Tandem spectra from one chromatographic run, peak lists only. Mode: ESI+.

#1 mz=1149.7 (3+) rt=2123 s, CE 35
strong (>30%): 1485.4 1493.1 1493.9 1494.7 1495.4
medium (5-30%): 1085.6 1086.8 1122.1 1122.9 1138.3 1171.6 1227.9 1228.9 1285.2 1391.7 1392.8 1393.8 1449.5 1450.4 1451.2 1452.0 1486.4

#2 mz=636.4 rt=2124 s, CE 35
strong (>30%): 618.3
medium (5-30%): 495.4

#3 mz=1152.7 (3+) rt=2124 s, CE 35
strong (>30%): 1229.9 1452.4 1495.1 1496.1 1496.7 1497.5
medium (5-30%): 1031.3 1035.8 1087.2 1088.0 1088.8 1123.5 1124.7 1140.2 1231.0 1394.4 1395.3 1453.7 1487.1 1488.1 1493.4 1499.2

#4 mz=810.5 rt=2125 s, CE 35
strong (>30%): 669.4 778.2
medium (5-30%): 637.3
weak (<5%): 383.2

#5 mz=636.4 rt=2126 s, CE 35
strong (>30%): 618.4
medium (5-30%): 495.3 617.4 619.3

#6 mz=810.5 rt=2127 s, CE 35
strong (>30%): 669.3 778.2
medium (5-30%): 637.4
weak (<5%): 383.2 636.8

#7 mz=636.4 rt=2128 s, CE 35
strong (>30%): 618.3
medium (5-30%): 495.4

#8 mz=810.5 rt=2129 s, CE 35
strong (>30%): 669.5 778.3
medium (5-30%): 637.3

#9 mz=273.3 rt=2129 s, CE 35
strong (>30%): 228.2
medium (5-30%): 114.1 255.1
weak (<5%): 163.2

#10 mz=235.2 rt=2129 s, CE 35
strong (>30%): 218.2
medium (5-30%): 162.2 176.2 190.2 194.2 200.1
weak (<5%): 160.2 161.3 166.2 174.2 179.1 180.2 193.3

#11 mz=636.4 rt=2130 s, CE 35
strong (>30%): 618.3
medium (5-30%): 495.4

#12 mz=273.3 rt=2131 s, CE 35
strong (>30%): 228.2
medium (5-30%): 114.1 255.1
weak (<5%): 217.2

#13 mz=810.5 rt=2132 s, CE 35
strong (>30%): 669.3 778.2
medium (5-30%): 637.4
weak (<5%): 777.6

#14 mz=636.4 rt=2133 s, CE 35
strong (>30%): 618.4
medium (5-30%): 495.5

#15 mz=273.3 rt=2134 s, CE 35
strong (>30%): 228.1
medium (5-30%): 114.0 255.1

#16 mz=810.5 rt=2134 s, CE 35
strong (>30%): 669.5 778.2
medium (5-30%): 637.4 668.8
weak (<5%): 383.2

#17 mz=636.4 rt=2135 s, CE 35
strong (>30%): 618.3
medium (5-30%): 495.4

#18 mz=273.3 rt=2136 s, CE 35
strong (>30%): 228.2
medium (5-30%): 114.1 255.1

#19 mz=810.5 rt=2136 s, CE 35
strong (>30%): 669.4 778.2
medium (5-30%): 637.3
weak (<5%): 383.3

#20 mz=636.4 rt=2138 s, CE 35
strong (>30%): 618.4
medium (5-30%): 495.5

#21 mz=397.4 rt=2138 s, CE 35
strong (>30%): 199.2
weak (<5%): 379.3

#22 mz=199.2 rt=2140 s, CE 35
strong (>30%): 74.0 100.0
medium (5-30%): 117.2
weak (<5%): 72.1 75.1

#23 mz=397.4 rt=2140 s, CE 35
strong (>30%): 199.2

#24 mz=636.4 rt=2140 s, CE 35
strong (>30%): 618.3
medium (5-30%): 495.5

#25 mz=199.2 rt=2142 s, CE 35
strong (>30%): 74.1 100.0
medium (5-30%): 75.1 117.1
weak (<5%): 72.1

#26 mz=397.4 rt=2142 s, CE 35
strong (>30%): 199.2

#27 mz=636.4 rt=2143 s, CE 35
strong (>30%): 618.3
medium (5-30%): 495.4

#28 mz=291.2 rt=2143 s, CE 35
strong (>30%): 197.2 198.1 208.2 234.2 274.2
medium (5-30%): 95.1 151.2 152.1 174.3 180.1 188.2 189.3 190.1 207.1 214.2 216.2 218.1 232.5 233.3 235.8 250.1 256.1

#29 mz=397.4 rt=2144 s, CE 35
strong (>30%): 199.2
weak (<5%): 379.2

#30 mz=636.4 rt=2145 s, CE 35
strong (>30%): 618.4
medium (5-30%): 495.5

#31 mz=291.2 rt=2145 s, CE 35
strong (>30%): 197.1 198.1 208.1 234.3 274.1
medium (5-30%): 95.1 135.1 151.1 152.1 179.1 180.2 190.2 192.2 207.2 212.2 216.2 218.2 232.2 233.1 236.2 249.8 256.2

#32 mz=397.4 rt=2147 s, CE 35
strong (>30%): 199.2
medium (5-30%): 379.2

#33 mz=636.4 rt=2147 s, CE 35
strong (>30%): 618.3
medium (5-30%): 495.5

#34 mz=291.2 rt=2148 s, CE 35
strong (>30%): 197.2 198.1 208.3 234.2 274.2
medium (5-30%): 135.2 151.1 152.1 164.2 179.2 180.2 190.2 207.2 214.2 216.3 218.3 232.3 233.4 236.2 246.1 250.3 256.2

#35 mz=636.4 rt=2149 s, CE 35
strong (>30%): 618.3
medium (5-30%): 495.3

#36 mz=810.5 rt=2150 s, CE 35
strong (>30%): 669.3 778.3
medium (5-30%): 637.4 777.6
weak (<5%): 383.2

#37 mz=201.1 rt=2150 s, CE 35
strong (>30%): 183.1

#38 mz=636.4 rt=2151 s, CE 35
strong (>30%): 618.4
medium (5-30%): 495.4

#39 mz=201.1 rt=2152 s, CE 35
strong (>30%): 183.1

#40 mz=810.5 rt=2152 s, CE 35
strong (>30%): 669.3 778.3
medium (5-30%): 637.4

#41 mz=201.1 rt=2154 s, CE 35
strong (>30%): 183.1

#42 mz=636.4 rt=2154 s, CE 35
strong (>30%): 618.3
medium (5-30%): 495.4

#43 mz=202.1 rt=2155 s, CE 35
strong (>30%): 184.1

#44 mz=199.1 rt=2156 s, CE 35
strong (>30%): 181.2 182.1
medium (5-30%): 74.0 100.1

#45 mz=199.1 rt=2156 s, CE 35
strong (>30%): 183.1

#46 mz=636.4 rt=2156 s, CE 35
strong (>30%): 618.3
medium (5-30%): 495.5

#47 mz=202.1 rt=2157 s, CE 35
strong (>30%): 184.1

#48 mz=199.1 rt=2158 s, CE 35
strong (>30%): 181.1 182.2
medium (5-30%): 74.1 100.1

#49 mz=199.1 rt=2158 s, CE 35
strong (>30%): 183.1

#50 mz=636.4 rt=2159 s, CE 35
strong (>30%): 618.3
medium (5-30%): 495.4

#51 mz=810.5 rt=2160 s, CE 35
strong (>30%): 669.4 778.3
medium (5-30%): 637.3
weak (<5%): 383.3

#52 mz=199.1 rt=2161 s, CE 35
strong (>30%): 74.1 181.1 182.2
medium (5-30%): 100.0 158.0 180.4
weak (<5%): 159.1

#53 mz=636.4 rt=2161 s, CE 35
strong (>30%): 618.3
medium (5-30%): 495.4

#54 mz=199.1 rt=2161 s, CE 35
strong (>30%): 183.1

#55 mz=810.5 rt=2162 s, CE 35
strong (>30%): 669.3 778.2
medium (5-30%): 637.3

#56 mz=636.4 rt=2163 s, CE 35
strong (>30%): 618.3
medium (5-30%): 495.4 619.4

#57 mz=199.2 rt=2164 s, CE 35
strong (>30%): 74.1 181.1
medium (5-30%): 100.1 117.1 158.0

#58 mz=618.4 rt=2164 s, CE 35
strong (>30%): 527.3 528.4 602.4
medium (5-30%): 221.3 222.2 223.2 288.3 363.2 364.3 380.3 381.1 382.3 526.2 566.4 583.9 584.6
weak (<5%): 209.2 307.2 362.4 393.4 434.4 562.3

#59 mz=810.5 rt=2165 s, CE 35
strong (>30%): 669.4 778.2
medium (5-30%): 637.5

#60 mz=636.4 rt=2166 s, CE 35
strong (>30%): 618.4
medium (5-30%): 495.4 617.4 619.5

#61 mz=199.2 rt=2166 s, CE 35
strong (>30%): 74.0 181.1
medium (5-30%): 100.0 117.1 158.1

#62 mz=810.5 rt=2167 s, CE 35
strong (>30%): 669.4 778.2
medium (5-30%): 637.4 668.8
weak (<5%): 277.3

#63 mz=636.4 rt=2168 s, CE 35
strong (>30%): 618.3
medium (5-30%): 495.4 619.4

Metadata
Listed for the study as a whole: Physcomitrium patens, blank sample
Instrument: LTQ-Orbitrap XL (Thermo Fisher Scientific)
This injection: organism: Physcomitrium patens; treatment: 14C treatment; strain: Gransden; tissue: gametophore
Title: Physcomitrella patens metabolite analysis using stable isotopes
